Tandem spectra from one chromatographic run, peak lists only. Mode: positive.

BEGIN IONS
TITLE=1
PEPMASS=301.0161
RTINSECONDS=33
107.0615 120
108.0681 330
159.0787 59
168.0534 34
169.0643 54
170.0690 58
185.0824 577
186.0899 999
187.0925 112
204.0315 151
206.0316 40
219.0438 116
221.0591 510
222.0610 64
223.0559 208
224.0567 36
END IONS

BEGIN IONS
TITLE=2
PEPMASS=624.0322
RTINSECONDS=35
477.9886 53
540.0049 123
558.0143 34
622.0287 999
END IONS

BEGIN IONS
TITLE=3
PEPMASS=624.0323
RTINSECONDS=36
393.9696 43
475.9929 42
477.9883 57
540.0041 126
558.0145 52
622.0283 999
END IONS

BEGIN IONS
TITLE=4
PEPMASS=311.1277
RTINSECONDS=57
114.0941 88
132.9684 93
138.0871 91
152.0379 670
158.0117 88
159.0609 227
170.0485 579
170.0752 130
177.0828 114
188.0603 195
198.0433 999
198.0944 185
199.0491 194
200.0580 98
200.1086 91
202.8907 93
216.0557 382
221.0609 98
230.1396 100
234.0621 258
281.0916 100
299.1040 194
END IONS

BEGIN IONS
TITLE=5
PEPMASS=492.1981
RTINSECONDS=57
152.0381 143
170.0493 80
172.0444 999
173.0497 79
190.0552 740
208.0653 194
265.1213 276
266.0313 442
267.0320 80
283.1338 393
284.0412 458
284.1384 82
285.0409 75
285.1281 750
286.1264 150
301.1419 149
302.0521 289
303.1378 413
379.1147 415
380.1205 153
397.1248 276
398.1298 84
END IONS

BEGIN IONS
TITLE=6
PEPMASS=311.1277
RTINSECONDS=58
67.0384 93
114.0898 233
128.0390 90
151.0789 94
152.0382 252
152.0675 96
156.0843 78
159.0649 95
163.8750 80
170.0495 408
172.0432 78
186.0197 106
188.0585 297
198.0442 840
198.0926 93
216.0544 999
217.0566 110
231.0422 78
234.0658 168
239.0721 85
281.1053 82
299.1070 183
END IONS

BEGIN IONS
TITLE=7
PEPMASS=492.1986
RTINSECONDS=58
152.0374 98
170.0486 87
172.0447 891
172.0783 83
173.0457 85
190.0554 999
191.0603 61
208.0662 395
265.1207 315
266.0312 229
283.1317 549
284.0411 483
284.1310 69
285.1277 634
286.1323 103
301.1441 200
302.0498 291
303.1377 592
304.1433 100
379.1155 405
397.1246 119
453.2741 64
END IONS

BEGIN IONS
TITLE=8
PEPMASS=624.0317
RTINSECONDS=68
393.9707 46
475.9941 35
477.9884 59
540.0050 129
558.0150 43
622.0291 999
END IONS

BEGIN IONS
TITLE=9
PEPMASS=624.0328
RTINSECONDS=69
393.9707 32
477.9889 52
540.0050 117
558.0159 48
622.0289 999
END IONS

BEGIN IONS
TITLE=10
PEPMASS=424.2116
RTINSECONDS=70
152.0406 53
170.0492 60
188.0595 67
198.0440 999
199.0437 48
216.0548 827
217.0584 47
234.0645 188
283.1270 54
311.1278 307
313.2004 47
329.1375 40
END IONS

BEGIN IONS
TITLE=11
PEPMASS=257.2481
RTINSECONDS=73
109.1353 161
114.0916 155
147.9918 114
156.9869 114
159.0183 126
168.0105 217
168.9029 114
170.0255 999
171.0311 259
171.9985 114
172.0692 149
186.0206 308
188.0361 486
196.0160 225
204.0364 136
214.0287 116
215.0159 143
216.0539 149
230.9545 122
234.0277 124
234.0672 134
236.9529 141
END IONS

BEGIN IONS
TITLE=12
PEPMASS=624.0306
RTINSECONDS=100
393.9697 34
475.9924 33
477.9882 56
540.0048 120
558.0145 40
622.0284 999
END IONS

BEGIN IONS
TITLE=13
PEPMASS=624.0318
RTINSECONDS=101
393.9698 38
455.9863 35
477.9892 54
540.0051 122
558.0148 38
622.0289 999
END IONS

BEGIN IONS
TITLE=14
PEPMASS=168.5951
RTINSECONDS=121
85.0431 284
104.0522 258
111.0002 251
112.1144 339
117.0557 358
118.0620 247
125.0226 269
126.1326 277
128.0487 295
141.9584 243
142.0728 295
143.0651 955
144.0667 999
151.0177 627
152.0263 273
153.0152 947
154.0420 461
155.9821 335
156.0641 295
162.0154 361
163.0193 800
165.0206 852
END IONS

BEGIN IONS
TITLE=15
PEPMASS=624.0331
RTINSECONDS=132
393.9702 37
413.9762 31
475.9927 30
477.9876 62
540.0049 122
558.0142 34
622.0286 999
END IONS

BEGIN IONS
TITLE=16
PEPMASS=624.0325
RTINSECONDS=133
393.9702 38
455.9871 32
477.9884 52
540.0056 129
558.0151 40
622.0287 999
END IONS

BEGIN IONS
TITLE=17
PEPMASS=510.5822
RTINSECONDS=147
102.0543 332
110.0720 557
119.0486 310
129.1019 352
136.0748 999
173.0934 280
175.1204 573
181.1036 297
201.0885 386
209.1025 374
226.1193 307
248.1128 448
252.0948 476
266.1266 410
287.1320 340
295.1749 302
304.1589 547
337.1589 290
337.1966 565
417.2418 370
488.2859 316
495.2268 297
END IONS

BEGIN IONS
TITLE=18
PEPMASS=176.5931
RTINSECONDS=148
93.0360 102
98.0602 111
98.0959 145
123.0010 123
124.0001 98
128.0474 106
132.0622 100
138.0098 132
144.0788 124
150.0103 200
151.0154 118
152.0079 122
155.0602 542
156.0642 110
159.0532 141
162.0103 116
163.0143 166
166.0290 253
168.0664 207
169.0765 999
170.0844 689
171.0859 217
END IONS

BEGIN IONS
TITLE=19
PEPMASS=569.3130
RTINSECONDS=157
102.0666 9
120.0791 12
136.0702 16
164.0785 10
171.1109 15
193.0825 10
227.0499 9
241.1138 10
265.1613 10
281.1313 12
281.1721 15
283.1106 11
296.2135 10
307.1645 10
309.1721 12
311.1428 21
313.1665 21
323.1516 12
325.7155 9
391.7164 9
467.1899 11
569.3140 999
END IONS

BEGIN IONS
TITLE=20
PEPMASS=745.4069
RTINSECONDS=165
156.0084 201
213.0792 60
281.0641 60
285.0176 381
286.0176 61
287.0150 102
299.1418 54
319.0479 73
320.0503 54
326.9536 45
340.9742 47
358.9884 74
396.9979 68
415.0099 49
443.2205 56
460.0255 44
463.0195 44
471.2267 47
505.0455 49
637.0969 174
639.0905 107
745.4079 999
END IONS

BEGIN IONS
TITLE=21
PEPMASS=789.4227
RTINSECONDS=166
47.9635 124
145.0678 115
156.0088 150
184.0669 205
203.9285 112
285.0098 195
288.0579 110
342.1146 115
357.1751 132
358.7099 112
372.9970 113
373.1569 115
395.1363 112
412.2404 123
419.4838 110
482.1874 115
491.1503 115
563.6749 110
605.5324 123
645.7803 110
650.8110 115
789.4221 999
END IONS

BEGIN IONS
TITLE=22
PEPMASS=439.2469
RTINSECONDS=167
97.9686 184
133.0859 712
139.0117 181
144.0764 662
177.1104 404
178.0555 230
184.0699 999
185.0887 217
188.1080 181
197.0251 217
211.1053 186
214.9801 191
217.0997 259
227.0398 205
253.0836 220
267.1073 210
279.1154 673
340.9676 241
358.9762 261
375.1824 223
398.9683 184
424.7173 199
END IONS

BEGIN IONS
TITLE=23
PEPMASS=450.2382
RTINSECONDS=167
124.0775 69
129.0358 63
133.0837 189
137.0456 70
143.0864 95
146.0914 107
155.0956 69
177.1097 175
184.0777 101
187.1034 88
257.0792 64
298.1806 65
307.1646 67
317.1274 63
317.2336 67
328.1631 69
355.1270 67
381.1893 85
427.1459 70
447.2290 170
447.7310 89
450.2397 999
END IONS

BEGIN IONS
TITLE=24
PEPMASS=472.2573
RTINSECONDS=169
102.0667 333
124.0801 136
131.0717 100
133.0845 317
138.0400 74
147.0549 79
162.9169 83
165.0882 102
177.1104 149
196.0811 76
211.0139 76
211.0735 94
218.0991 80
227.1337 77
237.1068 115
301.0705 94
313.1961 97
323.2233 78
348.0364 83
409.2616 82
458.6960 91
472.2563 999
END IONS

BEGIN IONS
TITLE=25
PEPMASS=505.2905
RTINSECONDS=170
101.0250 174
102.0674 291
129.1004 191
133.0861 693
144.0768 846
159.1017 205
166.0907 174
175.0979 222
175.1260 168
177.1106 999
181.1389 176
188.9725 165
199.1310 193
221.1489 180
227.0858 168
262.1178 174
279.1174 325
335.1460 201
337.1648 253
435.2145 176
463.2482 193
479.2481 295
END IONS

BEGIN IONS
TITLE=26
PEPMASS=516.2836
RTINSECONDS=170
102.0694 134
124.0827 94
133.0846 446
133.1083 39
134.0890 48
138.0346 40
144.0782 45
146.0940 67
147.1128 56
155.1055 45
166.0904 102
177.1124 124
233.0677 51
251.0807 41
273.0685 48
279.1184 44
324.0668 40
347.1729 55
513.2761 135
513.7776 88
514.2692 52
516.2818 999
END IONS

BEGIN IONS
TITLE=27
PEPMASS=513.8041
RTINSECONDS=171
102.0679 449
124.0804 184
131.0688 270
133.0860 999
133.1174 204
144.0747 258
146.0977 195
177.1149 397
181.0632 171
182.0689 189
193.0852 200
240.1131 247
253.1455 321
258.1520 171
264.0910 238
267.1180 310
269.1376 171
279.1325 220
285.1624 278
359.6609 173
362.1721 180
511.2404 182
END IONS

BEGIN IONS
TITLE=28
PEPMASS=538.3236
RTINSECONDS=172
102.0682 330
105.0746 114
111.0740 173
114.0017 117
120.0818 136
124.0815 306
127.0735 129
129.1011 147
133.0860 999
144.0753 153
146.0930 186
155.0984 132
166.0638 109
171.1092 140
175.0912 129
177.1122 344
205.0821 113
210.1177 106
293.1319 128
296.0869 119
535.7834 207
536.2866 126
END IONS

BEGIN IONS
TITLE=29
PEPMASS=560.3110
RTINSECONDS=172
102.0688 147
111.0719 42
124.0822 81
133.0856 475
134.0924 47
141.0575 36
144.0775 78
146.0939 57
155.0799 59
155.1006 81
177.1112 280
178.1154 47
186.1035 46
195.1207 44
199.1226 41
221.1379 70
245.0679 53
391.1461 53
479.2209 44
535.2968 49
557.3011 50
560.3066 999
END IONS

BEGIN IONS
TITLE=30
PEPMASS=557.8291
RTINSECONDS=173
102.0665 557
110.8635 152
124.0801 269
129.1002 166
133.0862 999
136.0751 224
144.0754 230
145.0569 186
146.0925 177
155.0626 149
155.1004 233
172.0689 147
177.1122 453
184.0713 371
185.0907 196
188.1020 194
195.1012 164
217.0801 149
221.1344 147
255.1206 207
267.1166 203
293.1449 166
END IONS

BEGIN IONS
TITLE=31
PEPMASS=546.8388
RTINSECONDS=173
129.1013 363
130.0545 189
133.0862 999
135.0855 233
144.0768 184
166.0943 218
170.0932 260
186.9749 206
227.1757 245
240.1918 187
249.0926 290
253.1673 201
261.1544 231
263.0623 187
267.1589 209
289.0829 187
307.1540 228
309.1336 221
321.1521 209
333.1571 223
493.6815 245
494.0045 196
END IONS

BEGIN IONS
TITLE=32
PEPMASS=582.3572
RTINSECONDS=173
98.9907 147
102.0695 481
111.0727 128
124.0817 481
133.0870 999
134.0909 280
144.0764 231
160.0494 125
160.9964 133
166.0950 133
175.0979 192
177.1143 643
184.0751 440
185.1064 128
188.1057 130
237.1454 143
245.0719 198
251.1274 130
283.1053 143
325.1672 141
359.2583 130
579.8231 263
END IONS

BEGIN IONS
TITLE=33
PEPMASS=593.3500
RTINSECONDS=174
120.0825 188
133.0878 952
144.0779 514
166.0926 157
177.1159 999
184.0344 134
188.1056 193
198.0633 137
199.1418 150
206.0992 137
221.1423 267
222.1404 188
229.1694 134
251.1463 132
281.1054 181
293.1306 137
321.1331 142
339.0110 151
356.2130 150
374.4482 151
436.1834 135
567.3044 142
END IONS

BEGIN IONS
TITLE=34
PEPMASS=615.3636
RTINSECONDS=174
89.0618 189
102.0684 137
124.0786 151
133.0876 999
144.0784 510
177.1150 750
178.1213 157
184.0767 175
187.1430 150
211.1580 134
221.1413 134
263.0809 201
265.1712 179
283.1766 184
327.1813 181
331.1721 145
343.1874 170
387.1082 132
387.2068 162
470.2984 148
481.2240 131
612.3432 189
END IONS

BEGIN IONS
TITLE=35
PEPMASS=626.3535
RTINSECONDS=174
102.0702 206
117.0919 37
124.0823 108
133.0878 438
144.0782 64
146.0953 80
155.0996 80
166.0897 57
177.1142 201
188.1048 52
419.2299 43
477.0030 61
478.9944 38
540.0095 55
541.0134 97
542.0172 42
622.0355 76
623.0361 999
623.3532 43
623.8496 64
624.0392 461
626.3547 836
END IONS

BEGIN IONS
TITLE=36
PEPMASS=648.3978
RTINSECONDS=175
102.0700 269
111.0759 104
120.0792 85
124.0842 106
131.0704 86
133.0888 999
134.0906 109
144.0773 226
146.0965 148
155.1007 234
166.0914 110
177.1158 474
178.1239 101
188.1072 178
221.1426 173
287.1493 76
327.1815 81
337.1663 75
461.1387 71
645.3671 163
645.8710 80
646.3685 150
END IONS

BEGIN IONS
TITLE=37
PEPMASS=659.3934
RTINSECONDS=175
102.0674 158
111.0435 114
124.0832 186
131.0705 175
133.0881 999
144.0784 354
155.1051 180
156.1032 116
166.0961 481
177.1155 848
178.1163 119
188.1052 409
221.1464 195
254.1501 132
270.7300 120
343.1948 131
385.2290 135
389.1678 120
455.9866 115
479.2447 115
626.8505 139
656.3573 135
END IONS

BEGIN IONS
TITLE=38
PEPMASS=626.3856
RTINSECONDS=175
102.0696 45
129.1050 62
133.0885 128
136.0783 35
177.1173 78
342.1587 36
352.9700 37
393.9897 34
394.9755 36
409.1643 33
413.9836 35
477.0129 49
479.9992 34
540.0115 38
541.0172 113
542.0232 69
559.0269 40
622.0273 105
623.0419 999
623.1401 58
624.0416 377
624.1238 34
END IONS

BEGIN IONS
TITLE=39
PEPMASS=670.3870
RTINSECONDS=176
102.0704 84
112.0680 44
113.0663 54
124.0837 122
133.0880 384
144.0828 71
146.0971 86
155.1016 106
166.0944 46
177.1158 287
188.1072 64
221.1409 135
265.1791 48
279.0613 49
309.1632 63
321.1778 60
351.1880 47
551.2814 57
553.5051 45
622.0408 83
667.8839 68
670.3836 999
END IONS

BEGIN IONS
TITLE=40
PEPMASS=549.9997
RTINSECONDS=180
89.0636 66
102.0688 403
111.0735 67
113.0631 50
124.0823 326
131.0733 91
133.0871 999
134.0911 160
137.0613 52
144.0783 165
146.0961 225
147.0397 66
155.0985 160
160.0486 59
166.0904 86
168.1091 52
174.0735 87
177.1142 529
178.1166 64
199.0993 49
265.1605 61
283.1774 47
END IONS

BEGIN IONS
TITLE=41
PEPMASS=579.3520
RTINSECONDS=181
102.0687 550
111.0734 59
117.0901 78
124.0818 158
133.0868 999
144.0781 202
146.0946 96
147.0380 49
152.0582 75
155.1005 164
160.0488 59
166.0939 76
174.0742 49
177.1137 388
188.1043 51
221.1388 117
231.0711 47
243.1666 49
249.1215 49
262.1265 48
375.1967 58
525.2906 64
END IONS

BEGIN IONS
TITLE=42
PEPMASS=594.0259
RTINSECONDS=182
102.0691 394
103.0715 55
111.0740 70
113.0594 92
124.0820 253
131.0684 65
133.0870 999
134.0893 152
137.0636 54
144.0779 243
146.0952 273
155.0997 171
166.0916 140
175.0968 61
177.1137 481
178.1155 72
184.0731 101
221.1406 184
265.1659 58
343.1694 75
344.1732 55
463.2495 70
END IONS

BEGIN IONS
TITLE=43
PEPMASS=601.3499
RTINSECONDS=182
89.0612 88
102.0696 280
124.0813 329
133.0873 999
144.0776 276
146.0952 150
155.0987 117
166.0909 302
168.1082 113
175.1008 89
177.1139 600
184.0723 132
188.1027 120
199.0952 108
204.0726 87
221.1416 110
277.0983 93
297.1638 92
331.1764 93
481.2650 125
599.3345 170
599.6620 167
END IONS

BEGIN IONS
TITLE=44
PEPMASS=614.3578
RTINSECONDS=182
102.0681 281
124.0817 211
133.0871 999
134.0882 87
144.0789 289
146.0964 139
155.0992 167
160.0515 64
166.0909 260
168.1078 90
177.1130 496
178.1196 74
188.1044 70
190.1211 126
210.1176 82
221.1395 156
254.1464 71
331.1736 70
375.1994 84
393.2142 64
419.2296 81
437.2398 71
END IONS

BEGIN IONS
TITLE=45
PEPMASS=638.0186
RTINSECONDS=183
102.0640 276
111.0693 88
124.0750 246
131.0614 103
133.0803 999
134.0826 81
137.0551 50
144.0715 212
146.0879 167
155.0921 194
166.0820 135
168.1006 57
175.0923 82
177.1045 451
178.1061 50
188.0931 61
199.1178 67
210.1076 52
218.0868 45
221.1282 173
232.1161 59
262.1145 62
END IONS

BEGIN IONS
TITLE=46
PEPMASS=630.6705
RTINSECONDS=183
102.0638 841
122.0540 187
124.0761 471
133.0807 999
138.0247 282
144.0697 805
146.0873 481
155.0915 185
166.0837 503
177.1046 604
184.0616 174
188.0958 310
195.0288 192
204.0666 197
210.1050 320
222.1436 190
333.1422 157
393.1916 174
464.2463 171
569.2906 177
613.3126 179
628.9928 241
END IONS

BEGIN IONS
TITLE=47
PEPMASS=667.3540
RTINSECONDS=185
102.0616 565
113.0508 102
124.0735 414
133.0770 999
134.0795 85
137.0518 88
139.0453 86
144.0678 241
146.0838 277
155.0887 220
166.0786 130
171.0630 90
175.0844 122
177.1006 747
178.1045 90
187.0793 98
221.1236 139
232.1148 132
251.0622 94
265.1433 115
321.1444 108
463.2146 88
END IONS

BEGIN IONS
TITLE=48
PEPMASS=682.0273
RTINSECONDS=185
102.0613 347
111.0664 95
113.0530 82
117.0849 82
124.0718 449
133.0776 999
134.0802 181
142.0818 73
144.0677 145
146.0845 236
155.0879 364
166.0766 140
177.1009 632
178.1016 70
188.0911 195
203.1196 69
219.1088 69
221.1235 102
265.1451 69
385.1592 153
595.2930 82
621.9883 123
END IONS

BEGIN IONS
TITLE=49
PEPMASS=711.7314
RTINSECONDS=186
102.0633 364
117.0885 100
124.0749 508
133.0805 999
134.0830 90
144.0694 490
146.0880 330
155.0930 171
164.1075 82
166.0831 202
174.0670 149
177.1029 671
188.0939 134
199.1160 137
221.1280 237
232.1246 86
265.1507 103
279.1160 83
353.1505 104
385.1680 102
419.2133 95
437.2167 99
END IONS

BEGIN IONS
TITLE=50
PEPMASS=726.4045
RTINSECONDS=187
102.0639 460
117.0830 116
124.0754 388
131.0658 179
133.0809 999
144.0720 130
155.0929 354
166.0823 255
175.0880 105
176.0930 124
177.1068 380
178.1070 98
188.0895 127
199.1172 104
221.1289 139
254.1316 98
265.1572 100
340.1654 90
365.1787 93
409.2011 90
581.2484 98
685.3680 89
END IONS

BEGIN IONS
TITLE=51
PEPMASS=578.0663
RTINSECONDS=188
102.0626 375
111.0677 69
115.0701 50
124.0746 379
131.0571 75
133.0800 999
134.0824 80
144.0695 219
146.0876 177
155.0915 187
159.0940 52
166.0840 68
168.1007 51
174.0647 70
177.1034 491
178.1043 70
188.0909 88
190.1103 47
193.1055 56
221.1271 132
243.1078 51
437.2148 76
END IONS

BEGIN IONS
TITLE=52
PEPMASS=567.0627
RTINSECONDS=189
102.0621 976
113.0543 133
124.0752 244
131.0540 113
133.0800 999
134.0827 182
138.0273 127
144.0698 120
146.0864 317
152.0512 176
155.0917 261
159.0944 102
166.0816 126
168.0991 132
177.1033 548
184.0644 250
188.0968 128
190.1129 98
218.0871 104
221.1263 108
233.0573 103
287.1325 107
END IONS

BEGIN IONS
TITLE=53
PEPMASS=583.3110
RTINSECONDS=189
102.0629 447
117.0298 82
122.0583 84
124.0755 231
133.0799 999
138.0517 82
144.0701 328
146.0862 287
155.0921 129
166.0825 211
168.0981 78
177.1038 520
184.0653 955
185.0693 95
188.0928 161
190.1083 98
221.1266 193
242.1404 79
277.0826 96
332.1696 82
481.2376 125
569.2849 106
END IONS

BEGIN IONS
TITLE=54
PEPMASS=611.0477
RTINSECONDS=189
102.0563 601
117.0784 62
124.0670 458
131.0564 75
133.0716 999
134.0743 50
144.0616 127
146.0779 205
155.0814 152
166.0708 110
168.0868 99
174.0523 57
175.0763 83
177.0922 570
178.0947 48
188.0824 123
190.0986 55
196.0628 55
199.1016 41
210.0924 44
221.1127 146
277.0626 40
END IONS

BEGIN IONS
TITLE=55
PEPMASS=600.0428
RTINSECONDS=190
102.0563 533
111.0607 112
113.0479 90
117.0755 62
123.0304 66
124.0670 376
131.0569 121
133.0714 999
134.0750 76
144.0603 178
146.0776 227
152.0419 61
155.0805 164
166.0723 90
168.0877 59
177.0929 489
181.0622 94
199.1057 65
221.1128 184
237.0818 69
311.1122 73
393.1594 62
END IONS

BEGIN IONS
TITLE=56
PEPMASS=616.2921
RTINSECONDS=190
102.0563 532
111.0607 151
124.0671 479
131.0519 103
133.0710 999
134.0743 113
144.0607 298
146.0771 252
155.0826 146
166.0708 336
168.0876 148
175.0725 101
177.0923 612
184.0526 87
188.0802 161
204.0530 92
210.0921 115
221.1146 254
254.1155 97
265.1379 85
437.1847 125
569.2534 85
END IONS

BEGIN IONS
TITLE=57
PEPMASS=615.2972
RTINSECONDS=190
102.0559 458
124.0668 336
133.0712 999
144.0603 328
146.0768 343
155.0802 203
157.0651 97
160.0296 92
166.0709 274
168.0873 166
174.0521 115
175.0729 91
177.0925 682
188.0802 136
190.1007 109
196.0613 99
221.1153 167
232.1002 105
305.1197 124
349.1396 100
393.1676 105
481.2133 181
END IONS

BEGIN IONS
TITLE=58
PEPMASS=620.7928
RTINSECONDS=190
102.0562 257
124.0675 205
125.9776 79
133.0712 524
144.0595 99
146.0781 96
155.0816 102
168.0876 69
177.0921 243
289.9125 73
331.9165 139
333.9103 64
351.9208 97
393.9261 225
413.9300 138
415.9250 205
455.9342 188
475.9383 208
477.9344 376
539.9444 999
540.9464 130
557.9512 358
END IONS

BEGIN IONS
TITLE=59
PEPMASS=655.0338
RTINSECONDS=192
102.0513 521
111.0552 47
113.0407 65
124.0609 434
131.0483 71
133.0649 999
134.0675 46
144.0543 99
146.0704 288
152.0346 46
155.0738 182
166.0620 51
168.0793 81
174.0461 39
175.0678 78
177.0840 539
178.0885 58
188.0721 65
199.0904 53
210.0836 46
221.1031 94
265.1204 39
END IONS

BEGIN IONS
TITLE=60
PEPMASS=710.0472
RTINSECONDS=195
102.0490 518
111.0533 74
113.0400 69
117.0692 96
124.0582 345
125.0602 55
131.0459 68
133.0614 999
134.0654 96
138.0078 43
144.0508 85
146.0665 258
155.0709 202
159.0712 46
166.0590 58
168.0766 107
175.0628 73
177.0798 560
178.0852 57
199.0882 72
219.0805 49
221.0990 101
END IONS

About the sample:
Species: Homo sapiens
Instrument: maXis
This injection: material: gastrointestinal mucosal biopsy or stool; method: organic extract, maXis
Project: Human dataset
Repository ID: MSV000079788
